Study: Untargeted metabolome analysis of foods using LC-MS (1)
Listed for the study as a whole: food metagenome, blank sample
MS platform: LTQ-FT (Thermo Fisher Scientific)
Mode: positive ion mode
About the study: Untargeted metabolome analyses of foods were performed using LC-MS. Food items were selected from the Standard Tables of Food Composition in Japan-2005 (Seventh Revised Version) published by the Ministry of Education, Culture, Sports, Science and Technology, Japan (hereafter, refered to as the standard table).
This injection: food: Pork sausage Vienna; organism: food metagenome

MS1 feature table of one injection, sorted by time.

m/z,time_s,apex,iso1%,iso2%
607.267,4342,3.0e4,99,-
599.274,4342,1.9e4,-,-
387.203,4344,2.7e4,28,-
631.277,4345,2.3e4,33,-
599.275,4352,2.6e4,42,-
375.289,4364,2.7e4,29,-
357.279,4365,3.3e4,27,-
254.089,4369,3.0e4,-,-
260.128,4373,3.2e4,-,-
595.254,4375,8.4e4,33,7
253.088,4379,2.5e4,-,-
253.079,4382,3.3e4,-,-
840.135,4382,2.5e4,-,-
502.215,4382,1.8e4,-,-
260.128,4384,5.8e4,19,-
776.210,4384,3.2e4,146,-
613.803,4384,2.0e4,-,-
613.265,4384,1.7e4,-,-
272.126,4386,5.4e4,-,-
650.176,4386,4.5e4,99,-
424.947,4386,2.0e4,-,-
260.126,4388,2.2e4,-,-
519.962,4388,1.8e4,-,-
532.251,4388,1.5e4,-,-
841.119,4389,5.1e4,-,-
520.715,4389,4.4e4,-,-
659.698,4389,4.4e4,-,-
776.216,4389,4.0e4,119,-
846.071,4389,4.0e4,-,-
1353.997,4389,3.1e4,-,-
517.962,4389,3.1e4,-,-
1343.867,4389,3.0e4,-,-
751.773,4389,2.7e4,-,-
960.951,4389,2.3e4,-,-
394.586,4389,2.0e4,-,-
450.222,4389,2.0e4,-,-
745.531,4389,1.9e4,-,-
1118.856,4389,1.9e4,-,-
518.585,4389,1.8e4,-,-
482.856,4389,1.8e4,-,-
563.834,4391,5.9e4,-,-
677.023,4391,5.0e4,-,-
839.154,4391,4.0e4,-,-
560.754,4391,3.9e4,-,-
520.464,4391,3.5e4,46,-
613.690,4391,3.3e4,-,-
516.968,4391,2.6e4,-,-
844.083,4391,2.5e4,-,-
518.336,4391,2.4e4,-,-
483.723,4391,2.3e4,-,-
785.730,4391,2.1e4,-,-
789.159,4391,2.0e4,-,-
515.855,4391,1.9e4,-,-
963.529,4391,1.9e4,-,-
517.217,4391,1.8e4,-,-
327.159,4391,1.7e4,-,-
531.249,4392,3.6e4,-,-
273.130,4392,3.0e4,-,-
613.813,4392,3.0e4,-,-
1381.025,4392,2.5e4,-,-
785.737,4392,2.4e4,153,-
562.510,4392,2.2e4,-,-
335.136,4392,1.9e4,-,-
394.596,4392,1.8e4,-,-
749.419,4392,1.8e4,-,-
481.239,4392,1.8e4,-,-
552.431,4392,1.7e4,-,-
558.574,4392,1.5e4,-,-
517.713,4394,8.2e4,-,-
253.079,4394,4.9e4,26,-
847.069,4394,4.7e4,-,-
481.131,4394,3.9e4,-,-
483.072,4394,3.8e4,-,-
562.070,4394,3.7e4,-,-
481.776,4394,3.6e4,-,-
478.196,4394,3.6e4,-,-
613.820,4394,3.4e4,-,-
660.198,4394,3.3e4,-,-
671.957,4394,3.1e4,-,-
450.505,4394,3.0e4,-,-
750.986,4394,3.0e4,-,-
517.341,4394,3.0e4,-,-
611.600,4394,2.6e4,-,-
837.198,4394,2.6e4,-,-
552.441,4394,2.5e4,-,-
670.702,4394,2.2e4,-,-
563.540,4394,2.1e4,-,-
747.859,4394,2.0e4,-,-
422.796,4394,2.0e4,-,-
521.093,4394,1.8e4,-,-
480.166,4394,1.8e4,-,-
959.667,4396,8.5e4,-,-
561.192,4396,8.1e4,-,-
614.740,4396,7.5e4,-,-
750.202,4396,7.2e4,-,-
1120.601,4396,7.1e4,-,-
967.421,4396,7.1e4,-,-
673.216,4396,6.8e4,-,-
612.643,4396,6.8e4,-,-
1124.107,4396,6.7e4,-,-
1127.636,4396,6.7e4,-,-
560.317,4396,6.5e4,-,-
748.639,4396,6.2e4,-,-
747.082,4396,6.1e4,-,-
1122.351,4396,5.7e4,-,-
675.749,4396,5.7e4,-,-
1125.869,4396,5.0e4,-,-
519.210,4396,4.1e4,76,-
966.120,4396,3.8e4,-,-
674.480,4396,3.8e4,-,-
480.488,4396,3.7e4,-,-
482.100,4396,3.6e4,-,-
518.835,4396,3.6e4,45,-
1348.912,4396,3.5e4,-,-
520.338,4396,3.4e4,-,-
615.794,4396,3.3e4,-,-
690.537,4396,3.3e4,-,-
518.461,4396,3.1e4,88,-
610.560,4396,2.9e4,-,-
254.086,4396,2.8e4,-,-
394.603,4396,2.8e4,-,-
1109.909,4396,2.7e4,-,-
1129.409,4396,2.6e4,-,-
957.110,4396,2.6e4,-,-
518.710,4396,2.4e4,-,-
561.631,4396,2.4e4,-,-
517.465,4396,2.4e4,-,-
480.702,4396,2.3e4,-,-
519.586,4396,2.3e4,-,-
669.219,4396,2.3e4,117,-
424.955,4396,2.2e4,-,-
611.947,4396,2.1e4,-,-
559.880,4396,2.1e4,-,-
448.536,4396,1.9e4,-,-
559.444,4396,1.9e4,-,-
638.102,4396,1.7e4,-,-
564.721,4396,1.7e4,-,-
609.524,4396,1.7e4,-,-
518.211,4396,1.7e4,-,-
516.226,4396,1.7e4,-,-
335.136,4398,3.6e4,-,-
845.076,4398,3.0e4,-,-
518.087,4398,2.5e4,-,-
480.809,4398,2.1e4,-,-
789.178,4398,2.0e4,-,-
448.256,4398,1.9e4,-,-
272.120,4398,1.8e4,-,-
443.356,4398,1.8e4,-,-
565.610,4398,1.7e4,-,-
678.740,4399,2.8e4,86,-
201.054,4399,2.0e4,-,-
688.260,4401,3.1e4,-,-
253.079,4401,3.0e4,-,-
274.132,4401,1.8e4,-,-
442.352,4403,5.3e4,-,-
272.120,4403,2.3e4,-,-
904.266,4403,1.7e4,-,-
698.282,4403,1.5e4,-,-
565.217,4405,1.7e4,-,-
543.264,4405,1.5e4,-,-
656.307,4406,6.1e4,36,-
749.317,4406,2.8e4,45,-
516.845,4406,1.8e4,-,-
255.093,4406,1.8e4,-,-
963.529,4406,1.6e4,-,-
478.197,4408,6.8e4,30,-
201.054,4408,1.5e4,-,-
420.191,4415,1.6e4,-,-
386.326,4442,2.3e4,28,-
631.275,4450,4.9e4,31,6
253.086,4454,7.5e4,-,-
313.237,4456,1.5e4,24,-
316.190,4458,1.8e4,21,-
398.326,4459,2.7e4,27,-
216.138,4463,6.1e4,14,-
216.137,4463,3.6e4,24,-
431.269,4463,1.6e4,28,-
500.277,4468,2.9e4,26,-
422.326,4470,1.5e4,28,-
272.128,4491,5.1e4,19,-
385.187,4493,1.5e4,23,12
468.368,4502,3.2e4,-,-
321.112,4504,1.5e4,20,-
333.189,4506,1.5e4,-,-
445.244,4515,4.4e4,26,-
391.284,4515,2.0e4,27,-
276.159,4517,3.5e4,16,-
253.086,4529,3.7e4,20,-
500.277,4535,7.0e4,23,3
476.277,4537,2.5e4,26,-
592.228,4548,1.5e4,32,-
547.280,4554,6.6e4,36,6
253.086,4577,2.5e4,-,-
611.250,4598,5.2e4,35,-
253.086,4598,2.3e4,-,-
269.128,4600,1.5e4,17,-
831.356,4606,3.0e4,47,17
518.249,4608,6.7e4,28,4
422.217,4608,2.1e4,25,-
427.172,4608,1.9e4,22,-
371.149,4622,3.3e4,22,-
484.208,4622,1.8e4,24,-
253.086,4624,2.0e4,20,-
605.236,4632,3.4e4,-,-
253.086,4635,2.0e4,-,-
788.480,4635,1.5e4,58,-
1165.504,4637,7.3e4,78,32
605.238,4637,3.9e4,34,-
696.315,4637,3.0e4,45,9
583.218,4637,3.0e4,39,10
874.380,4637,1.7e4,117,-
621.211,4637,1.6e4,40,-
582.248,4639,1.9e4,-,-
452.277,4646,1.7e4,-,-
744.454,4646,1.5e4,38,-
870.408,4648,4.3e4,57,19
606.353,4657,1.5e4,-,-
319.201,4657,1.5e4,-,-
310.141,4659,3.6e4,-,-
690.548,4659,1.9e4,-,-
389.243,4659,1.6e4,-,-
613.821,4660,2.5e4,-,-
615.791,4660,2.1e4,-,-
445.371,4660,1.6e4,-,-
946.417,4660,1.6e4,-,-
964.821,4662,6.6e4,-,-
962.240,4662,6.5e4,-,-
562.950,4662,6.3e4,-,-
843.093,4662,6.1e4,-,-
614.738,4662,5.3e4,-,-
517.715,4662,5.2e4,-,-
967.417,4662,5.1e4,-,-
750.201,4662,5.0e4,-,-
959.672,4662,4.9e4,-,-
675.747,4662,4.7e4,-,-
562.070,4662,4.4e4,-,-
673.217,4662,4.3e4,-,-
612.644,4662,4.3e4,-,-
516.971,4662,4.1e4,-,-
561.193,4662,4.1e4,-,-
747.084,4662,4.0e4,-,-
560.319,4662,3.9e4,-,-
748.639,4662,3.8e4,-,-
481.132,4662,3.4e4,-,-
563.833,4662,3.2e4,-,-
610.563,4662,3.0e4,-,-
518.461,4662,3.0e4,-,-
846.068,4662,2.7e4,-,-
966.117,4662,2.6e4,-,-
839.158,4662,2.6e4,-,-
613.814,4662,2.6e4,-,-
482.099,4662,2.5e4,-,-
606.354,4662,2.3e4,-,-
671.959,4662,2.3e4,-,-
690.535,4662,2.3e4,-,-
751.769,4662,2.2e4,-,-
483.071,4662,2.2e4,-,-
845.074,4662,2.1e4,-,-
562.510,4662,2.0e4,-,-
559.447,4662,2.0e4,-,-
481.776,4662,2.0e4,-,-
840.138,4662,2.0e4,-,-
674.480,4662,1.9e4,-,-
957.116,4662,1.8e4,-,-
841.121,4662,1.8e4,-,-
960.954,4662,1.8e4,-,-
480.810,4662,1.7e4,-,-
564.718,4662,1.7e4,-,-
450.786,4662,1.5e4,-,-
394.600,4662,1.5e4,-,-
1120.605,4664,4.4e4,-,-
677.020,4664,4.1e4,-,-
1124.107,4664,4.0e4,-,-
1127.632,4664,3.5e4,-,-
847.065,4664,3.1e4,-,-
1122.353,4664,3.0e4,-,-
518.835,4664,2.7e4,-,-
1125.867,4664,2.4e4,-,-
520.713,4664,2.1e4,-,-
1129.403,4664,1.9e4,-,-
479.848,4664,1.9e4,-,-
552.438,4664,1.8e4,-,-
1110.137,4664,1.7e4,-,-
289.154,4664,1.7e4,-,-
519.585,4664,1.6e4,70,-
1381.039,4664,1.6e4,-,-
611.250,4666,2.9e4,35,-
483.720,4666,2.2e4,-,-
575.282,4666,2.1e4,60,-
1343.872,4666,2.1e4,-,-
1353.991,4666,2.1e4,-,-
560.756,4666,2.0e4,-,-
450.504,4666,1.9e4,-,-
561.631,4666,1.8e4,-,-
333.217,4666,1.6e4,-,-
520.211,4666,1.5e4,-,-
613.689,4668,2.7e4,-,-
319.202,4668,2.3e4,-,-
518.088,4668,2.2e4,-,-
480.489,4668,1.6e4,-,-
583.255,4669,3.3e4,-,-
1348.910,4669,2.0e4,-,-
613.804,4669,1.7e4,-,-
445.371,4678,1.7e4,-,-
631.276,4682,5.3e4,36,-
195.101,4682,3.4e4,-,-
662.332,4682,1.9e4,46,-
444.368,4684,5.5e4,-,-
315.253,4684,3.8e4,21,-
357.169,4685,3.5e4,21,-
480.213,4685,2.5e4,24,-
398.165,4685,2.3e4,-,-
766.380,4687,6.9e4,49,13
195.102,4687,3.6e4,-,-
771.306,4687,2.6e4,42,16
713.332,4687,2.0e4,40,-
787.307,4687,1.9e4,38,-
488.239,4689,3.6e4,29,-
195.101,4689,2.4e4,-,-
397.162,4691,8.8e4,-,-
392.206,4691,7.5e4,22,-
450.358,4691,1.6e4,35,-
580.341,4693,1.5e4,-,-
253.086,4695,1.5e4,20,-
682.298,4704,4.8e4,35,-
573.296,4704,4.4e4,46,-
400.205,4709,2.0e4,-,-
690.549,4716,5.7e4,-,-
424.958,4718,4.3e4,-,-
394.612,4718,3.5e4,-,-
879.366,4718,2.8e4,-,-
593.246,4720,3.8e4,-,-
572.203,4720,3.3e4,-,-
424.949,4721,6.0e4,-,-
1215.478,4721,4.6e4,-,-
286.166,4721,3.1e4,-,-
394.595,4723,8.2e4,-,-
750.982,4723,8.2e4,-,-
571.345,4723,6.8e4,-,-
448.539,4725,7.6e4,-,-
480.919,4725,5.7e4,-,-
712.210,4725,5.7e4,-,-
561.486,4725,4.5e4,-,-
571.161,4725,4.5e4,-,-
590.750,4726,8.1e4,-,-
747.864,4726,6.2e4,-,-
878.362,4726,5.3e4,-,-
449.940,4728,9.2e4,-,-
749.419,4728,9.0e4,-,-
460.363,4728,8.6e4,-,-
451.066,4728,7.8e4,-,-
448.260,4728,7.6e4,-,-
562.655,4728,7.0e4,-,-
572.244,4728,6.7e4,-,-
573.708,4728,4.7e4,-,-
1118.870,4729,9.2e4,-,-
450.221,4729,9.0e4,-,-
516.233,4729,8.7e4,-,-
520.961,4729,7.6e4,-,-
480.812,4729,7.4e4,-,-
450.784,4729,7.2e4,-,-
565.599,4729,6.2e4,-,-
563.388,4729,5.4e4,-,-
842.107,4731,8.5e4,-,-
127.330,4731,6.5e4,-,-
483.393,4731,5.6e4,-,-
733.298,4731,5.5e4,-,-
286.161,4731,5.2e4,-,-
571.197,4731,5.1e4,-,-
571.153,4731,4.1e4,91,-
286.167,4731,3.4e4,-,-
571.076,4731,3.4e4,95,-
424.957,4732,7.8e4,-,-
590.246,4732,6.8e4,-,-
844.081,4734,8.0e4,-,-
598.233,4734,7.9e4,-,-
527.073,4734,7.5e4,-,-
609.535,4734,7.5e4,-,-
516.726,4734,7.2e4,-,-
940.370,4734,6.6e4,-,-
286.132,4734,6.4e4,-,-
958.401,4734,5.6e4,-,-
559.886,4736,9.1e4,-,-
394.602,4736,8.8e4,-,-
571.232,4736,8.5e4,-,-
539.610,4736,8.0e4,-,-
732.797,4736,7.6e4,-,-
269.801,4736,7.5e4,-,-
288.146,4736,7.2e4,-,-
502.217,4736,7.0e4,-,-
568.271,4736,6.9e4,-,-
670.712,4736,6.4e4,-,-
571.369,4736,5.3e4,-,-
286.131,4736,5.0e4,-,-
572.244,4736,4.9e4,-,-
571.176,4736,3.7e4,-,-
571.069,4736,3.5e4,-,-
286.115,4736,3.2e4,-,-
574.276,4736,3.0e4,-,-
539.593,4737,9.2e4,-,-
